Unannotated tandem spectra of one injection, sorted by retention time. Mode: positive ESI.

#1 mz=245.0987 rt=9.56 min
0-10%: 124.089 153.980 221.006. 10-30%: 161.990 162.020 208.953 227.165 243.119. 70-100%: 245.101.

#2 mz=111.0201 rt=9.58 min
70-100%: 108.520.

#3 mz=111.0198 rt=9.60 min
70-100%: 86.060.

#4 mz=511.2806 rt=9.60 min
0-10%: 276.816 456.182. 10-30%: 130.044 160.954 200.858 231.012 340.955 343.015 411.226 426.262 469.370 470.967 483.784. 70-100%: 142.940.

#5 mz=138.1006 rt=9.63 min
30-70%: 118.957. 70-100%: 97.079.

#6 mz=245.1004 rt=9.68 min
10-30%: 107.965. 70-100%: 245.099.

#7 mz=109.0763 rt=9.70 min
10-30%: 108.518. 70-100%: 109.073.

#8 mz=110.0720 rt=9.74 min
70-100%: 109.076 110.073.

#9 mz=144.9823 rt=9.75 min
0-10%: 103.977 122.035. 10-30%: 103.959. 30-70%: 144.979. 70-100%: 121.965.

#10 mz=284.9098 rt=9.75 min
10-30%: 170.032 216.986 240.876 246.906 271.921. 30-70%: 216.922. 70-100%: 80.947.

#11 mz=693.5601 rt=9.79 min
0-10%: 101.095 117.088 173.136 177.157 225.045 226.949 265.185 291.213 551.371 565.712 673.605 690.482 691.490. 70-100%: 693.563.

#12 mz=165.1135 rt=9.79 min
30-70%: 125.082 148.086. 70-100%: 124.091 165.110.

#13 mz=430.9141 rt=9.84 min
0-10%: 317.802 386.023. 10-30%: 90.972 158.960 216.933 244.927 261.024 384.213 408.987 429.324. 70-100%: 226.956.

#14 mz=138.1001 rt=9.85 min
70-100%: 98.062 122.084.

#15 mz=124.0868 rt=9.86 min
0-10%: 108.077. 70-100%: 124.087.

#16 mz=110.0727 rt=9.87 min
0-10%: 110.346 110.425. 10-30%: 109.077. 70-100%: 110.072.

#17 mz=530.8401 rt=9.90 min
10-30%: 133.080 184.889 282.861 324.862 335.216 351.200 356.876 417.791 487.366 528.312 528.413. 30-70%: 158.959 166.967. 70-100%: 226.949.

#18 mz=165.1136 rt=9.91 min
0-10%: 136.092. 10-30%: 110.073 120.079 124.086 125.081 125.107 148.090 149.081. 70-100%: 165.111.

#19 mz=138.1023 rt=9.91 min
10-30%: 94.064. 70-100%: 138.104.

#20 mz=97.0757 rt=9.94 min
70-100%: 97.076.

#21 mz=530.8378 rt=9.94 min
0-10%: 184.890 470.074. 10-30%: 142.939 195.002 200.944 227.939 344.832 396.859 498.907 511.568 513.266 529.291. 30-70%: 158.961. 70-100%: 226.953.

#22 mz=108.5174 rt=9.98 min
10-30%: 97.029 98.012 101.012 106.018. 30-70%: 89.961 90.946 96.007 105.016. 70-100%: 87.004.

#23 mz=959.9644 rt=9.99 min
0-10%: 299.802 311.285 311.780 635.349 753.518 763.378 861.529 869.530 892.601 913.888 931.793 956.642 957.982. 70-100%: 959.967.

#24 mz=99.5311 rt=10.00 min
0-10%: 80.993 89.000 90.007 97.012 97.994 98.007 98.030. 10-30%: 79.017 87.004 96.008. 30-70%: 97.030. 70-100%: 88.024.

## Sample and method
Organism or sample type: Homo sapiens
Mass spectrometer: maXis
Study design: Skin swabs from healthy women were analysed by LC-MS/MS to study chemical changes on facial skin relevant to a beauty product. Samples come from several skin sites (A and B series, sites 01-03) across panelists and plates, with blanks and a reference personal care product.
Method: C18 reverse phase, ESI positive, maXis
Extract: ethanol-water 1:1
Clinical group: healthy
Material: facial skin swab
Title: Shiseido skin samples
Repository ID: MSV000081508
